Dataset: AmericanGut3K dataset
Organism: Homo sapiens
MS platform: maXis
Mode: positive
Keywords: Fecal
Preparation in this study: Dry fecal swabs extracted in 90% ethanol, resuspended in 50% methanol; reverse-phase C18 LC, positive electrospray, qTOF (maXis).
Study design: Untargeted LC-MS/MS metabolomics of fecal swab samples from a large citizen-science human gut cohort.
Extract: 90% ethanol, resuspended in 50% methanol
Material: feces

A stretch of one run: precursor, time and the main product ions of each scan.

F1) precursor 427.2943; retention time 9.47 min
**big peaks, >30%** 425.287	411.320	355.307	259.132	190.979	190.905	171.149	117.089	109.100	80.949

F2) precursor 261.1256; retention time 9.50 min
**big peaks, >30%** 261.129
**mid-size peaks, 5-30%** 179.085	133.101	119.083	90.974

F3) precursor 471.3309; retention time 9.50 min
**big peaks, >30%** 471.330
**mid-size peaks, 5-30%** 469.202	468.540	429.003	358.332	340.152	305.115	185.079	82.942
**small peaks, <5%** 241.794

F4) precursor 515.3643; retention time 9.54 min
**big peaks, >30%** 513.519	512.687	512.498	512.335	344.240	190.902	81.029
**mid-size peaks, 5-30%** 513.403	256.092	172.105

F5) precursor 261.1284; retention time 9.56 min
**big peaks, >30%** 261.132
**mid-size peaks, 5-30%** 221.151	162.103	131.089	90.977

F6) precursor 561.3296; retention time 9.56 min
**big peaks, >30%** 561.324	559.381	310.309
**mid-size peaks, 5-30%** 559.518	559.313	558.639	515.320	483.315	394.406	282.277

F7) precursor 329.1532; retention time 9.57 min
**big peaks, >30%** 329.156
**mid-size peaks, 5-30%** 327.381	327.268	287.031	213.890	99.041
**small peaks, <5%** 288.216	283.152	180.916	98.070

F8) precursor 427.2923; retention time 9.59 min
**big peaks, >30%** 425.271	381.288	348.748	337.340	336.324	311.293	291.190	174.058	149.138	81.027

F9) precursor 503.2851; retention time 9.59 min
**big peaks, >30%** 503.286
**mid-size peaks, 5-30%** 501.376	501.331	501.174	465.079	458.277	457.017	447.267	197.116	82.942

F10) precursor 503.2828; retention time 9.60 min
**big peaks, >30%** 503.282
**mid-size peaks, 5-30%** 501.384	501.337	458.268	457.289	140.070
**small peaks, <5%** 271.223	242.824	131.073	122.111

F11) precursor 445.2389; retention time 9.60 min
**big peaks, >30%** 445.242
**mid-size peaks, 5-30%** 443.336	443.297	424.874	401.229	399.230	330.997	226.109	87.054
**small peaks, <5%** 384.124

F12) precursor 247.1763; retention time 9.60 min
**big peaks, >30%** 124.087
**mid-size peaks, 5-30%** 206.140	145.089	125.087	107.066
**small peaks, <5%** 189.115	165.112	149.082	148.084	81.109

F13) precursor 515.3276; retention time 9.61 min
**big peaks, >30%** 513.419	513.336	512.516	431.119	404.991	349.187	344.961	290.829	170.933	161.084

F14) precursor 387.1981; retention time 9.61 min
**big peaks, >30%** 387.200	385.253
**mid-size peaks, 5-30%** 343.313	343.202	341.191	341.152	243.131	187.237	88.938	80.948

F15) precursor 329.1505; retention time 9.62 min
**big peaks, >30%** 327.346	327.226	289.151	285.137	282.885	259.090	230.896	225.110	158.965	88.075

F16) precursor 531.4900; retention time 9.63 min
**big peaks, >30%** 531.486
**mid-size peaks, 5-30%** 529.572	529.392	272.278	265.185	208.906	202.766	190.902	163.000	84.086

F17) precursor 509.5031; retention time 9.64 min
**big peaks, >30%** 509.508	282.281	254.249
**mid-size peaks, 5-30%** 506.343	300.310	299.311	283.286	271.272	255.250	253.257

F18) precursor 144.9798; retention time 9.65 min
**big peaks, >30%** 121.965
**mid-size peaks, 5-30%** 144.982	115.056	104.045
**small peaks, <5%** 131.955	131.066	123.970	122.032	103.954

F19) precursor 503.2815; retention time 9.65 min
**big peaks, >30%** 503.284
**mid-size peaks, 5-30%** 501.377	501.334	457.276	455.310	101.073
**small peaks, <5%** 500.352	497.841	335.218	177.139

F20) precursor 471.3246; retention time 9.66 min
**big peaks, >30%** 471.330
**mid-size peaks, 5-30%** 469.318	468.545	427.268	335.781	178.151
**small peaks, <5%** 469.545	347.180	305.179	87.042

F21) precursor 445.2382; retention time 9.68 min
**big peaks, >30%** 445.243	443.332
**mid-size peaks, 5-30%** 443.301	329.179	185.023	93.068
**small peaks, <5%** 399.238	307.191	275.133	215.112

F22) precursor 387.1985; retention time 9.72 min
**big peaks, >30%** 387.199	385.254
**mid-size peaks, 5-30%** 385.297	341.194
**small peaks, <5%** 283.151	231.069	185.883	170.965	153.059	80.943

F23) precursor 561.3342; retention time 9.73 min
**big peaks, >30%** 559.516	559.379
**mid-size peaks, 5-30%** 559.233	559.123	558.440	516.335	515.318	310.311	282.277	119.088

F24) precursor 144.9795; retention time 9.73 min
**big peaks, >30%** 144.983	121.967
**mid-size peaks, 5-30%** 131.960	123.964	85.950

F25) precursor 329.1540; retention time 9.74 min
**big peaks, >30%** 329.157
**mid-size peaks, 5-30%** 327.380	310.920	310.302	284.818	283.152	282.268	273.104	98.979	90.979

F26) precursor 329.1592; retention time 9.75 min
**big peaks, >30%** 329.157
**mid-size peaks, 5-30%** 311.240	283.163	282.292	217.762	177.104	176.077	158.960	117.053	97.102

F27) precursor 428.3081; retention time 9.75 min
**big peaks, >30%** 428.310	90.976
**mid-size peaks, 5-30%** 311.297	203.164	190.892	185.069	179.178	173.081	152.078	85.057

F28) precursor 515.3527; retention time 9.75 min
**big peaks, >30%** 515.356
**mid-size peaks, 5-30%** 513.504	512.510	411.094
**small peaks, <5%** 513.391	512.415	302.971	276.879	266.174	190.901

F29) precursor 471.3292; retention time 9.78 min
**big peaks, >30%** 471.328
**mid-size peaks, 5-30%** 469.210
**small peaks, <5%** 468.544	468.386	386.988	360.172	314.278	188.104	172.975	138.910

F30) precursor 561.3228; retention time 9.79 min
**big peaks, >30%** 561.329	559.517	559.379
**mid-size peaks, 5-30%** 559.462	515.323	457.286	299.318	158.964
**small peaks, <5%** 501.314	352.378

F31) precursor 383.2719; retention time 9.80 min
**big peaks, >30%** 383.275
**mid-size peaks, 5-30%** 381.331	379.732	365.210	364.976	338.342	328.012	222.181	203.129	167.068

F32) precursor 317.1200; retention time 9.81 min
**big peaks, >30%** 317.122
**mid-size peaks, 5-30%** 315.331	315.293	256.267	215.100	90.976	80.946
**small peaks, <5%** 237.114	222.881	177.087

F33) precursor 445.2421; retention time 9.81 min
**big peaks, >30%** 445.240
**mid-size peaks, 5-30%** 443.339	443.305	442.997	442.370	399.241	399.194	378.897	242.848	140.066

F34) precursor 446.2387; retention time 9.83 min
**big peaks, >30%** 446.240	444.314	399.245	399.207
**mid-size peaks, 5-30%** 416.126	381.196	343.154	301.126	247.126	109.068

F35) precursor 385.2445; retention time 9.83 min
**big peaks, >30%** 383.277
**mid-size peaks, 5-30%** 297.160	264.168	238.124	216.920	168.075	164.072	149.134	125.097	123.004

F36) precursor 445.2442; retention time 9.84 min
**big peaks, >30%** 445.238
**mid-size peaks, 5-30%** 443.332	443.303	443.247	399.231	299.064	249.129
**small peaks, <5%** 301.178	261.136	201.761

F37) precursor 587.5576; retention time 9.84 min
**big peaks, >30%** 587.553
**mid-size peaks, 5-30%** 585.432	437.239	381.181	332.881	300.200	299.145	248.857	221.165	180.976

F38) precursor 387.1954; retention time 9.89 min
**big peaks, >30%** 387.200
**mid-size peaks, 5-30%** 385.262	341.193
**small peaks, <5%** 368.298	341.020	319.211	318.995	254.979	205.106	187.084

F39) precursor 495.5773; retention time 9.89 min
**big peaks, >30%** 493.543	493.242	493.223	381.798	325.193	318.780	240.260	185.897	158.962	87.044

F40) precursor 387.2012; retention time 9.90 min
**big peaks, >30%** 387.200	385.255
**mid-size peaks, 5-30%** 385.289	341.189	338.346	216.927
**small peaks, <5%** 385.185	349.087	339.356	319.002

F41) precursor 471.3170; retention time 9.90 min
**big peaks, >30%** 469.200	468.528	413.210	402.002	368.008	353.805	344.778	337.234	187.040	148.983

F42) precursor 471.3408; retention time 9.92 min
**big peaks, >30%** 469.298	456.964	430.965	413.150	367.059	343.110	301.990	292.064	135.104	131.030

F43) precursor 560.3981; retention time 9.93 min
**big peaks, >30%** 557.379	516.320	515.361	515.318	476.349	437.191	330.842	309.310	282.280	186.125

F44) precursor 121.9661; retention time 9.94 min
**big peaks, >30%** 121.966
**mid-size peaks, 5-30%** 93.055

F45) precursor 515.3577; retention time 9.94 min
**big peaks, >30%** 515.350
**mid-size peaks, 5-30%** 512.509	473.018	455.030	360.692
**small peaks, <5%** 513.403	349.010	346.943	175.128	133.091

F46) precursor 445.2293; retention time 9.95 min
**big peaks, >30%** 443.340	443.303	399.235	191.908
**mid-size peaks, 5-30%** 340.974	319.055	280.935	273.125	242.286	206.157

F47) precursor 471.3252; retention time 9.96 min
**big peaks, >30%** 471.331
**mid-size peaks, 5-30%** 469.432	469.393	468.562	302.153	134.034
**small peaks, <5%** 469.327	400.965	330.956	216.063

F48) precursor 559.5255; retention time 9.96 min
**big peaks, >30%** 556.426	522.787	520.977	515.324	457.268	341.177	277.100	158.965	139.146	108.082

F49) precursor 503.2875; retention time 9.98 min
**big peaks, >30%** 503.282
**mid-size peaks, 5-30%** 501.352	501.322	457.283	437.199	292.248
**small peaks, <5%** 500.514	447.135	399.238	296.154

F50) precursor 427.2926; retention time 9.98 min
**big peaks, >30%** 425.462	424.457	413.742	343.180	311.295	235.114	190.902	90.978	87.051
**mid-size peaks, 5-30%** 258.877

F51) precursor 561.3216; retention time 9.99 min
**big peaks, >30%** 561.323	559.516	559.377
**mid-size peaks, 5-30%** 559.467	282.283
**small peaks, <5%** 558.388	515.314	469.353	339.150	97.099

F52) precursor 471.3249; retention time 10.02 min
**big peaks, >30%** 471.330
**mid-size peaks, 5-30%** 469.238	369.250	303.074	298.887	251.056	233.233	147.120	134.019	125.093

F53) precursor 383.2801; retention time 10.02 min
**big peaks, >30%** 383.275
**mid-size peaks, 5-30%** 381.261	343.217	337.178	324.337	316.149	313.077	180.062	87.044	80.946

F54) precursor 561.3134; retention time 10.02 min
**big peaks, >30%** 559.513	559.386
**mid-size peaks, 5-30%** 559.135	557.362	515.357	515.319	310.310	282.286	251.042	207.029

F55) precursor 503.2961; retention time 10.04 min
**big peaks, >30%** 501.339	457.288	437.197
**mid-size peaks, 5-30%** 352.216	339.092	333.154	232.063	184.885	168.066	159.137

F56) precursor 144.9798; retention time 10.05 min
**big peaks, >30%** 144.980	121.966
**mid-size peaks, 5-30%** 131.960	122.971	104.045

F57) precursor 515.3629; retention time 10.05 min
**big peaks, >30%** 515.357
**mid-size peaks, 5-30%** 513.509	512.512	218.926
**small peaks, <5%** 454.424	450.999	389.324	381.193	251.125	134.019

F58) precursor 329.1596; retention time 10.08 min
**big peaks, >30%** 329.158
**mid-size peaks, 5-30%** 327.382	291.118	260.938	251.242	165.111	160.965	104.074	93.070	90.974

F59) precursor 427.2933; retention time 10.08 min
**big peaks, >30%** 425.310	425.134	382.987	368.322	343.219	265.755	201.049	172.991	167.045	90.975

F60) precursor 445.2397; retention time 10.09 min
**big peaks, >30%** 445.242
**mid-size peaks, 5-30%** 443.336	400.241	399.211	341.199	264.140	222.974	87.041
**small peaks, <5%** 158.963	107.963

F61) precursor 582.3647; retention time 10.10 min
**big peaks, >30%** 582.372
**mid-size peaks, 5-30%** 580.359	579.481	537.547	281.305	229.139	200.117	123.097	87.046	80.949

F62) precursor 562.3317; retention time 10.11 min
**big peaks, >30%** 562.331	560.384	559.516	559.383
**mid-size peaks, 5-30%** 560.522	457.275	327.336	310.308	282.278	281.305

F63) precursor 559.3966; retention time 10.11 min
**big peaks, >30%** 557.373	515.322	457.274	342.773	326.881	271.129	257.242	187.032	151.147	87.042

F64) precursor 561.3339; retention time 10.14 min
**big peaks, >30%** 559.513	559.384
**mid-size peaks, 5-30%** 539.615	516.323	515.323	490.965	375.244	282.279	245.830	227.123

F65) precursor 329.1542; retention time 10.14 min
**big peaks, >30%** 329.156
**mid-size peaks, 5-30%** 327.198	288.917	286.984	283.153	242.287	188.027	158.968	137.056	90.974

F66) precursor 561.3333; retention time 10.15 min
**big peaks, >30%** 561.327	559.517	559.378
**mid-size peaks, 5-30%** 536.361	516.333	515.325	499.520	475.210	310.318	226.950

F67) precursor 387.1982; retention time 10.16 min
**big peaks, >30%** 387.200
**mid-size peaks, 5-30%** 385.259	341.193
**small peaks, <5%** 343.062	342.778	342.203	283.153	253.065	218.918	207.218

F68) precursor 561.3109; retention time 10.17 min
**big peaks, >30%** 559.514	559.379
**mid-size peaks, 5-30%** 558.392	515.311	469.309	311.324	310.316	241.098	170.975	145.093

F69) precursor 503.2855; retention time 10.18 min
**big peaks, >30%** 503.282
**mid-size peaks, 5-30%** 501.375	501.321	501.208	458.282	438.186	357.171	334.970	309.219	148.940

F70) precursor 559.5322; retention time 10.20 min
**big peaks, >30%** 557.491	557.379	556.374	556.323	457.269	451.233	408.943	390.340	203.030	139.035

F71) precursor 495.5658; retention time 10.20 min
**big peaks, >30%** 495.567
**mid-size peaks, 5-30%** 493.550	493.229	492.971	444.416	284.155	269.003	187.122	137.081	87.041

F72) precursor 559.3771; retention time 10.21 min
**big peaks, >30%** 559.381
**mid-size peaks, 5-30%** 557.435	557.360	515.318	503.291	419.233	274.153	240.997	123.087	87.040

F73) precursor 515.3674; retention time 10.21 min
**big peaks, >30%** 513.224	512.498	512.393	489.818	469.310	382.970	299.026	236.159	222.225	80.950

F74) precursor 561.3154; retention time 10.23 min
**big peaks, >30%** 561.321	559.514	559.383
**mid-size peaks, 5-30%** 515.311	281.301	242.291	226.947
**small peaks, <5%** 559.165	254.982	106.971

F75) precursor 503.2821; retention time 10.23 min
**big peaks, >30%** 503.281
**mid-size peaks, 5-30%** 501.354	481.020	458.289	457.278	87.055
**small peaks, <5%** 443.180	374.994	266.986	82.945

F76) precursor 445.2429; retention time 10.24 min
**big peaks, >30%** 445.241
**mid-size peaks, 5-30%** 443.339	443.302	399.232	286.985
**small peaks, <5%** 399.194	350.982	265.960	236.060	142.993

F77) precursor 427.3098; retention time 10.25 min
**big peaks, >30%** 425.360	425.208	386.988	258.892	256.957	190.971	173.079	171.965	165.095	90.977

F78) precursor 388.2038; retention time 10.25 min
**big peaks, >30%** 388.205	386.266	342.205	341.186	322.970	245.191
**mid-size peaks, 5-30%** 329.156	222.977	195.055	151.077

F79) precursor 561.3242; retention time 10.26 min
**big peaks, >30%** 561.323	559.519	559.381
**mid-size peaks, 5-30%** 515.326	328.004	282.286	226.952	218.925	156.999
**small peaks, <5%** 203.189

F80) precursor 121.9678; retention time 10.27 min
**big peaks, >30%** 121.966
**mid-size peaks, 5-30%** 112.909	103.940

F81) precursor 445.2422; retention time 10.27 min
**big peaks, >30%** 445.239
**mid-size peaks, 5-30%** 443.332	443.301	400.240	399.235	370.368	240.948	199.096
**small peaks, <5%** 353.222	140.068

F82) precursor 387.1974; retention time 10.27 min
**big peaks, >30%** 387.202	385.254
**mid-size peaks, 5-30%** 346.996	341.198	319.000	283.150	216.930
**small peaks, <5%** 381.659	327.172	228.220

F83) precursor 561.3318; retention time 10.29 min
**big peaks, >30%** 559.506	559.381
**mid-size peaks, 5-30%** 559.324	516.218	515.313	489.662	423.195	282.270	226.946	192.909

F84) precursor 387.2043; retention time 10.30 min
**big peaks, >30%** 387.200	341.196
**mid-size peaks, 5-30%** 385.261	342.191	80.947
**small peaks, <5%** 383.796	283.141	272.112	246.075	220.953

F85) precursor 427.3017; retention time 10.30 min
**big peaks, >30%** 427.303
**mid-size peaks, 5-30%** 425.324	425.277	358.948	190.905	158.966	134.054	121.083
**small peaks, <5%** 308.992	247.021

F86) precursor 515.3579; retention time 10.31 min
**big peaks, >30%** 515.352
**mid-size peaks, 5-30%** 513.341	470.326	469.314	445.232	299.195	226.949	177.123
**small peaks, <5%** 473.017	421.128

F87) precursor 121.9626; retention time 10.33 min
**big peaks, >30%** 121.964
**mid-size peaks, 5-30%** 103.956

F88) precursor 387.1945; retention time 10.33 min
**big peaks, >30%** 387.198	385.258
**mid-size peaks, 5-30%** 385.290	341.192
**small peaks, <5%** 385.215	357.014	342.197	329.021	295.187	283.153

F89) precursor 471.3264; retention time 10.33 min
**big peaks, >30%** 471.331
**mid-size peaks, 5-30%** 469.207
**small peaks, <5%** 469.316	469.240	426.244	398.152	304.976	240.964	199.111	101.039

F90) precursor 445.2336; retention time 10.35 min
**big peaks, >30%** 445.238
**mid-size peaks, 5-30%** 443.335	399.238	390.197	388.256	120.973
**small peaks, <5%** 402.251	397.079	329.031	90.975

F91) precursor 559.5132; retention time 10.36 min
**big peaks, >30%** 559.516
**mid-size peaks, 5-30%** 557.395	515.308	203.127	87.044
**small peaks, <5%** 556.391	457.278	261.163	227.045	158.965

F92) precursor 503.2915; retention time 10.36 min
**big peaks, >30%** 501.376	501.337	474.755	458.278	457.278	441.101	406.745	205.000
**mid-size peaks, 5-30%** 501.281	500.338

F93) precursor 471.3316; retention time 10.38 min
**big peaks, >30%** 471.329
**mid-size peaks, 5-30%** 233.119
**small peaks, <5%** 469.392	469.053	453.383	303.121	301.299	249.131	215.178	91.053

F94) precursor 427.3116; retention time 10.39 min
**big peaks, >30%** 425.320	369.230	367.163	357.202	289.049	258.893	240.140	190.059	163.113	90.975

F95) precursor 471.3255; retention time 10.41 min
**big peaks, >30%** 471.329
**mid-size peaks, 5-30%** 301.103	233.117
**small peaks, <5%** 469.420	469.341	469.258	468.352	411.195	351.181	184.887

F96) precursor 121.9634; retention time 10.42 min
**big peaks, >30%** 121.966
**mid-size peaks, 5-30%** 77.033

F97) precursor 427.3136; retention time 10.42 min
**big peaks, >30%** 379.344	258.974	191.899	190.994	171.159	158.971	140.906	127.149	109.099	89.060

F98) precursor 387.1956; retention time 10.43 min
**big peaks, >30%** 387.199
**mid-size peaks, 5-30%** 385.272	371.230	366.998	342.188	341.193	80.948
**small peaks, <5%** 383.287	200.964	181.084

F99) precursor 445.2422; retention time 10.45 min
**big peaks, >30%** 445.242
**mid-size peaks, 5-30%** 443.339	443.299	399.231
**small peaks, <5%** 443.236	353.195	249.260	246.047	216.921	152.070

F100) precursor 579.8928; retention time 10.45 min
**big peaks, >30%** 537.537	299.305	282.280
**mid-size peaks, 5-30%** 577.399	538.537	283.281	282.247	281.294	203.130	140.044

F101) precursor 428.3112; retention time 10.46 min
**big peaks, >30%** 428.307
**mid-size peaks, 5-30%** 426.244	327.160	315.114	311.302	291.119	235.129	168.036	99.083	90.978

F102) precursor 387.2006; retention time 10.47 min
**big peaks, >30%** 387.198
**mid-size peaks, 5-30%** 385.286	385.256	342.193	341.191
**small peaks, <5%** 371.228	318.994	218.918	157.876	155.030

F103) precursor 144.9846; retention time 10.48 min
**big peaks, >30%** 144.981	121.965
**mid-size peaks, 5-30%** 131.961

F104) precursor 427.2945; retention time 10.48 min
**big peaks, >30%** 425.359	425.225	379.022	378.896	366.421	365.229	299.087	197.082	132.997	90.975

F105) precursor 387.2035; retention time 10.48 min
**big peaks, >30%** 387.200	385.252
**mid-size peaks, 5-30%** 385.293	341.197
**small peaks, <5%** 385.209	341.000	321.248	319.173	250.996	217.108

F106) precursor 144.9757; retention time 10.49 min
**big peaks, >30%** 121.966
**mid-size peaks, 5-30%** 131.961

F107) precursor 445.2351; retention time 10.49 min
**big peaks, >30%** 443.335	443.284	399.239
**mid-size peaks, 5-30%** 429.085	427.346	346.046	341.144	206.853	90.974	87.038

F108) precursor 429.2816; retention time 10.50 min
**big peaks, >30%** 429.283	427.303
**mid-size peaks, 5-30%** 427.089	372.231	248.177	167.069	90.977
**small peaks, <5%** 272.957	270.970	164.070

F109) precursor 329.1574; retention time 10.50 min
**big peaks, >30%** 329.155
**mid-size peaks, 5-30%** 327.207	310.992	289.162	283.161	267.186	248.897	176.980	90.974	77.968

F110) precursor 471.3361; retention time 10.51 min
**big peaks, >30%** 471.329
**mid-size peaks, 5-30%** 469.391	469.333	423.311	413.082	265.899
**small peaks, <5%** 448.962	411.162	355.253	349.195

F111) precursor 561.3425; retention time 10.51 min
**big peaks, >30%** 559.519
**mid-size peaks, 5-30%** 559.385
**small peaks, <5%** 559.454	559.315

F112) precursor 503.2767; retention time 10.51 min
**big peaks, >30%** 503.281
**mid-size peaks, 5-30%** 501.383	501.334	501.302	501.261	458.276	457.276	438.983	399.240	168.080

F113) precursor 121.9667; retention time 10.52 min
**big peaks, >30%** 121.967
**mid-size peaks, 5-30%** 105.071
